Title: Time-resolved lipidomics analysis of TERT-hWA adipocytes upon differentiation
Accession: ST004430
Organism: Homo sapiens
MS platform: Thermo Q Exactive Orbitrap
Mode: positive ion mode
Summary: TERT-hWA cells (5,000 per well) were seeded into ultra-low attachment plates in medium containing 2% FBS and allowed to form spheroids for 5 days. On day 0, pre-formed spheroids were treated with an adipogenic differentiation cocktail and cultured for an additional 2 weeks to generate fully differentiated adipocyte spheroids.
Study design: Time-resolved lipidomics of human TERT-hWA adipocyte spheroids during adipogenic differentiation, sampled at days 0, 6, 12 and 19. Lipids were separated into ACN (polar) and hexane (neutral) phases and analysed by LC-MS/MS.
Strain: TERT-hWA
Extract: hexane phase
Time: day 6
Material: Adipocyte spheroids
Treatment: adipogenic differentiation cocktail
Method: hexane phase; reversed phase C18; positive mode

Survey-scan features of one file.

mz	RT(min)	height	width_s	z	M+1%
594.3950	7.27	6.2e4	16	-	-
536.4535	7.27	3.8e4	34	-	-
859.6063	7.32	1.7e5	40	1	69
931.6437	7.32	1.5e5	18	1	59
447.3734	7.32	1.1e5	26	-	-
549.3370	7.32	6.8e4	21	-	-
550.4737	7.32	4.4e4	32	-	-
447.3892	7.32	3.9e4	26	-	-
615.4878	7.32	3.4e4	107	-	-
694.4600	7.36	1.7e5	11	1	58
492.3678	7.36	1.3e5	40	-	-
666.4289	7.36	1.2e5	11	-	-
368.8833	7.36	1.2e5	614	-	-
492.3757	7.36	9.1e4	34	-	-
289.1800	7.36	9.0e4	34	-	-
537.3177	7.36	5.5e4	34	-	-
492.3572	7.36	4.3e4	32	-	-
349.2375	7.36	4.0e4	45	-	-
377.3269	7.36	3.5e4	209	-	-
278.2691	7.36	3.2e4	21	-	-
280.0970	7.36	3.0e4	40	-	-
362.2173	7.36	3.0e4	21	-	-
366.3732	7.41	2.4e5	11	-	-
420.2901	7.41	1.7e5	11	-	-
495.4144	7.41	1.3e5	40	-	-
492.4428	7.41	1.0e5	40	-	-
376.3789	7.41	8.0e4	40	-	-
470.8126	7.41	6.6e4	391	-	-
603.4242	7.41	4.9e4	34	-	-
454.3303	7.41	4.1e4	11	-	-
747.4814	7.41	4.1e4	16	-	-
352.2333	7.41	3.6e4	74	-	-
263.0817	7.41	3.3e4	40	-	-
436.4001	7.41	3.2e4	26	-	-
371.8852	7.41	3.1e4	16	-	-
459.3477	7.41	3.1e4	21	-	-
1039.7000	7.45	1.5e5	11	1	82
459.2540	7.45	1.3e5	11	-	-
469.3645	7.45	8.3e4	40	-	-
426.8422	7.45	7.0e4	475	-	-
393.2877	7.45	4.6e4	126	-	-
429.8441	7.45	3.7e4	265	-	-
283.1756	7.49	3.2e4	75	-	-
265.1800	7.49	2.8e4	19	-	-
820.7795	7.49	2.7e4	32	-	-
427.3794	7.54	1.5e5	16	-	-
519.3603	7.54	3.3e4	37	-	-
317.3052	7.54	3.2e4	21	-	-
441.7885	7.54	3.1e4	66	-	-
444.4056	7.58	2.3e5	18	1	26
724.5071	7.58	1.0e5	8	-	-
305.2524	7.58	3.2e4	103	-	-
552.7888	7.58	2.5e4	27	-	-
649.4024	7.63	1.8e5	11	1	36
340.3577	7.63	1.5e5	16	-	-
493.3704	7.63	7.6e4	11	-	-
442.3900	7.63	4.0e4	29	-	-
368.2649	7.63	3.2e4	59	-	-
524.3728	7.63	3.2e4	16	-	-
499.9053	7.63	3.1e4	29	-	-
281.2112	7.63	2.9e4	37	-	-
929.6850	7.67	2.3e5	19	1	66
307.1906	7.67	2.0e5	13	-	-
893.6862	7.67	5.9e4	24	-	-
358.3321	7.67	3.0e4	113	-	-
324.2748	7.67	2.7e4	43	-	-
362.8536	7.67	2.7e4	13	-	-
426.3135	7.71	2.0e5	11	-	-
544.4370	7.71	1.4e5	8	-	-
359.2543	7.71	6.2e4	391	-	-
253.2162	7.71	3.6e4	48	-	-
300.2539	7.71	3.6e4	137	-	-
476.9063	7.71	2.9e4	19	-	-
290.2846	7.76	4.1e4	391	-	-
572.8482	7.76	3.9e4	158	-	-
463.3195	7.80	1.1e5	43	1	33
562.4841	7.80	7.7e4	37	-	-
943.6999	7.80	4.1e4	13	-	-
873.6234	7.80	3.1e4	19	-	-
496.3796	7.85	1.1e5	11	-	-
468.3481	7.85	8.8e4	8	-	-
410.3187	7.89	1.1e5	8	-	-
352.3579	7.89	7.8e4	11	-	-
448.4367	7.89	6.2e4	22	-	-
606.7879	7.89	4.7e4	349	-	-
702.5371	7.89	2.8e4	35	-	-
528.7715	7.89	2.6e4	24	-	-
513.3012	7.94	2.5e5	13	1	37
461.3066	7.94	1.6e5	16	1	37
558.3590	7.94	1.4e5	13	-	-
535.2831	7.94	9.2e4	11	-	-
284.2224	7.94	3.1e4	176	-	-
604.4373	7.99	9.0e4	11	-	-
350.8226	7.99	3.0e4	65	-	-
316.2487	7.99	2.8e4	73	-	-
436.4003	7.99	2.5e4	19	-	-
544.4583	8.03	1.8e5	24	1	34
648.1948	8.03	5.9e4	24	1	61
592.5524	8.03	5.5e4	11	-	-
409.2724	8.03	3.7e4	145	-	-
